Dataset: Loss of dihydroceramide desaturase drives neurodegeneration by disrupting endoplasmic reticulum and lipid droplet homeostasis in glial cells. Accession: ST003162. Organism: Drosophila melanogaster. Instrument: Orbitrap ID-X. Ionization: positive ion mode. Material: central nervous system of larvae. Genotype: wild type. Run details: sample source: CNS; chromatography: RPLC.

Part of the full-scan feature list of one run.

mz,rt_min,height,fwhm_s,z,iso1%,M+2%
663.454,18.34,1.1e7,6,1,44,11
736.543,18.34,2.8e6,7,1,49,13
707.491,18.34,1.5e6,7,-,-,-
1370.956,18.34,1.3e6,6,1,94,46
778.589,18.34,1.2e6,6,1,59,19
1072.307,18.37,4.7e5,5,1,103,91
1099.317,18.37,4.0e5,4,1,77,79
772.585,18.38,3.8e5,6,1,53,14
756.590,18.42,2.6e6,6,1,46,13
610.184,18.42,1.2e6,6,1,46,30
778.572,18.42,5.3e5,6,1,44,11
615.496,18.42,4.5e5,6,1,44,10
610.541,18.43,4.8e5,6,1,45,9
566.551,18.44,1.8e6,5,1,41,7
548.540,18.44,1.1e6,5,1,43,7
588.533,18.44,6.6e5,5,1,43,10
636.556,18.55,1.1e6,5,1,42,9
641.512,18.55,4.5e5,5,1,44,11
652.672,18.80,1.9e6,8,1,46,10
565.567,18.80,1.6e6,8,1,41,8
666.687,18.81,1.5e6,8,1,47,11
610.625,18.81,1.0e6,8,1,40,10
776.554,18.82,6.2e5,7,1,45,13
732.590,18.82,8.1e6,7,1,46,11
754.572,18.82,1.4e6,7,1,46,11
746.569,18.85,1.0e6,1,1,46,-
786.601,18.85,8.6e5,1,1,51,20
728.559,18.85,8.2e5,1,1,44,-
730.575,18.85,6.4e5,1,1,49,-
531.408,18.86,5.0e6,2,1,32,5
718.538,18.86,2.2e6,2,1,44,-
760.585,18.86,2.0e6,2,1,46,-
618.513,18.86,1.8e6,2,1,38,5
576.466,18.86,1.8e6,2,1,32,8
758.570,18.86,1.7e6,2,1,43,-
744.554,18.86,1.5e6,2,1,46,-
716.523,18.86,1.2e6,2,1,48,-
632.528,18.86,1.2e6,2,1,41,8
732.554,18.86,1.1e6,2,1,41,-
742.538,18.86,1.1e6,2,1,35,-
553.390,18.86,9.0e5,1,1,31,5
575.445,18.86,8.6e5,1,1,33,-
784.585,18.86,8.2e5,2,1,53,-
756.554,18.86,7.4e5,2,1,52,-
589.461,18.86,5.5e5,1,1,35,-
714.507,18.86,5.1e5,2,1,48,-
730.539,18.86,4.5e5,2,-,-,-
782.569,18.86,4.1e5,2,-,-,-
740.521,18.86,3.9e5,2,-,-,-
531.408,19.03,4.4e5,2,1,30,-
618.513,19.03,3.4e5,2,1,39,-
1146.325,19.05,4.7e5,5,1,106,105
1173.336,19.05,4.6e5,5,1,95,89
758.606,19.08,2.1e6,6,1,48,14
774.601,19.08,9.6e5,6,1,51,-
780.588,19.08,4.0e5,6,1,47,13
617.512,19.23,4.5e5,5,1,52,-
638.572,19.34,4.0e5,6,1,46,12
684.203,19.37,2.2e7,5,1,64,49
712.234,19.37,8.2e5,5,1,64,43
1247.355,19.65,3.6e5,5,1,111,-
1220.344,19.66,3.5e5,5,1,110,106
760.621,19.76,1.2e6,6,1,47,13
680.703,19.78,6.3e5,7,1,46,11
638.656,19.78,4.0e5,8,-,-,-
593.598,19.79,6.0e5,8,1,40,10
694.718,19.80,5.2e5,7,1,53,11
1295.364,20.16,3.5e5,5,1,97,75
758.222,20.28,6.1e6,5,1,74,55
785.233,20.28,7.3e5,5,1,66,51
764.574,20.84,1.5e6,9,1,58,15
647.458,20.85,2.2e7,6,1,46,11
1438.973,20.86,3.4e5,5,1,94,46
809.484,20.98,6.3e5,6,-,-,-
810.487,21.00,3.6e5,6,1,26,3
832.240,21.05,5.7e5,6,1,76,60
1414.973,21.16,4.2e5,7,1,90,43
786.700,21.16,4.0e5,5,1,48,11
1440.989,21.26,3.4e5,7,1,90,49
788.676,21.54,3.4e5,6,1,53,-
812.655,21.82,1.1e6,5,1,58,18
840.686,21.83,7.7e5,6,1,62,21
764.676,21.94,3.4e5,8,1,50,-
790.692,22.12,6.9e5,11,1,57,-
818.723,22.13,4.8e5,11,1,62,-
980.278,22.16,3.9e5,5,1,94,74
817.711,22.16,7.0e5,7,-,-,-
816.707,22.18,1.2e6,8,-,-,-
844.737,22.18,8.6e5,8,1,55,17
842.723,22.20,1.7e6,6,1,58,-
847.678,22.20,3.8e5,7,1,62,19
870.754,22.21,1.2e6,6,1,60,20
912.801,22.21,3.5e5,7,1,67,23
868.739,22.29,1.1e6,5,1,62,-
896.770,22.29,8.0e5,5,1,63,23
794.723,22.47,4.2e5,5,1,57,-
766.692,22.47,5.4e5,5,1,56,15
792.708,22.54,1.3e6,7,1,55,-
820.738,22.54,9.5e5,7,1,58,18
823.679,22.58,4.2e5,11,1,62,19
